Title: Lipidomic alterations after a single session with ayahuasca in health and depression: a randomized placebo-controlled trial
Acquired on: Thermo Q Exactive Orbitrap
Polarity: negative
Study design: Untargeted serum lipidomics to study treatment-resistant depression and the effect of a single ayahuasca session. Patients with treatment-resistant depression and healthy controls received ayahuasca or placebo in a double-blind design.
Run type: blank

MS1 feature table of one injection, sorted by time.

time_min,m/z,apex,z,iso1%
8.28,299.1498,1.6e5,-,-
8.28,642.2630,1.5e5,-,-
8.28,449.0989,1.5e5,-,-
8.28,565.2681,1.1e5,-,-
8.28,671.2959,1.1e5,-,-
8.28,375.2030,9.9e4,-,-
8.28,333.1553,9.0e4,-,-
8.29,551.3438,1.9e5,-,-
8.29,625.2872,1.2e5,-,-
8.29,687.5414,1.1e5,-,-
8.30,245.9970,1.8e5,-,-
8.30,814.5616,1.7e5,-,-
8.30,633.4938,1.5e5,-,-
8.30,291.0076,1.0e5,-,-
8.32,319.0338,1.2e5,-,-
8.32,229.1081,1.2e5,-,-
8.32,624.2350,1.2e5,-,-
8.32,345.1918,1.1e5,-,-
8.33,465.5667,2.6e5,-,-
8.33,660.5538,2.0e5,-,-
8.33,271.2282,1.7e5,-,-
8.33,697.3263,1.6e5,-,-
8.33,270.2523,1.2e5,-,-
8.33,229.0449,1.2e5,-,-
8.33,157.0060,1.1e5,-,-
8.33,225.1133,1.1e5,-,-
8.34,280.2364,1.8e5,-,-
8.34,282.2523,1.6e5,-,-
8.34,227.1290,1.5e5,-,-
8.34,331.1763,1.5e5,-,-
8.34,126.9872,1.2e5,-,-
8.35,778.5877,4.2e5,-,-
8.35,465.4304,4.1e5,-,-
8.35,242.2208,2.7e5,-,-
8.35,647.5114,1.9e5,-,-
8.35,300.2629,1.7e5,-,-
8.35,239.1289,1.6e5,-,-
8.35,257.1396,1.4e5,-,-
8.35,259.1191,1.4e5,-,-
8.35,495.3176,1.4e5,-,-
8.35,141.0625,1.2e5,-,-
8.35,694.2470,1.2e5,-,-
8.35,301.0778,1.2e5,-,-
8.36,381.3376,2.9e5,-,-
8.36,300.0809,2.2e5,-,-
8.36,868.6072,2.0e5,-,-
8.36,466.2655,1.9e5,-,-
8.36,365.0320,1.6e5,-,-
8.36,216.9182,1.4e5,-,-
8.36,178.0954,1.4e5,-,-
8.36,358.9464,1.3e5,-,-
8.36,224.0235,1.3e5,-,-
8.36,389.1822,1.3e5,-,-
8.36,366.2693,1.2e5,-,-
8.36,345.2283,9.9e4,-,-
8.38,492.2467,3.7e5,-,-
8.38,354.0140,2.2e5,-,-
8.38,379.2521,2.2e5,-,-
8.38,479.2871,1.7e5,-,-
8.38,343.1760,1.4e5,-,-
8.38,418.9137,1.4e5,-,-
8.39,855.5925,2.4e5,-,-
8.39,140.9723,1.7e5,-,-
8.39,217.1080,1.6e5,-,-
8.39,117.0724,1.0e5,-,-
8.39,459.2624,1.0e5,-,-
8.40,497.3160,4.4e5,-,-
8.40,141.0113,3.1e5,-,-
8.40,485.2134,1.8e5,-,-
8.40,377.0037,1.7e5,-,-
8.40,360.9771,1.7e5,-,-
8.40,487.2096,1.6e5,-,-
8.40,516.2840,1.3e5,-,-
8.40,229.1443,1.3e5,-,-
8.41,415.2329,2.0e5,-,-
8.41,313.1654,1.8e5,-,-
8.41,373.1862,1.6e5,-,-
8.43,337.2362,3.7e5,-,-
8.43,564.2369,2.2e5,-,-
8.43,717.4625,1.8e5,-,-
8.43,669.2571,1.7e5,-,-
8.43,173.0456,1.3e5,-,-
8.43,681.5771,1.3e5,-,-
8.44,423.3843,3.9e5,-,-
8.44,468.2470,3.4e5,-,-
8.44,525.2506,3.0e5,-,-
8.44,484.2646,2.6e5,-,-
8.44,543.3212,1.7e5,-,-
8.44,509.3342,1.6e5,-,-
8.44,427.2138,1.5e5,-,-
8.44,165.0409,1.4e5,-,-
8.44,396.9838,1.3e5,-,-
8.44,169.0170,1.3e5,-,-
8.45,434.9327,1.9e5,-,-
8.45,287.0445,1.6e5,-,-
8.45,691.3390,1.6e5,-,-
8.46,521.2773,3.6e5,-,-
8.46,509.3587,3.3e5,-,-
8.46,548.3135,2.9e5,-,-
8.46,687.5728,2.4e5,-,-
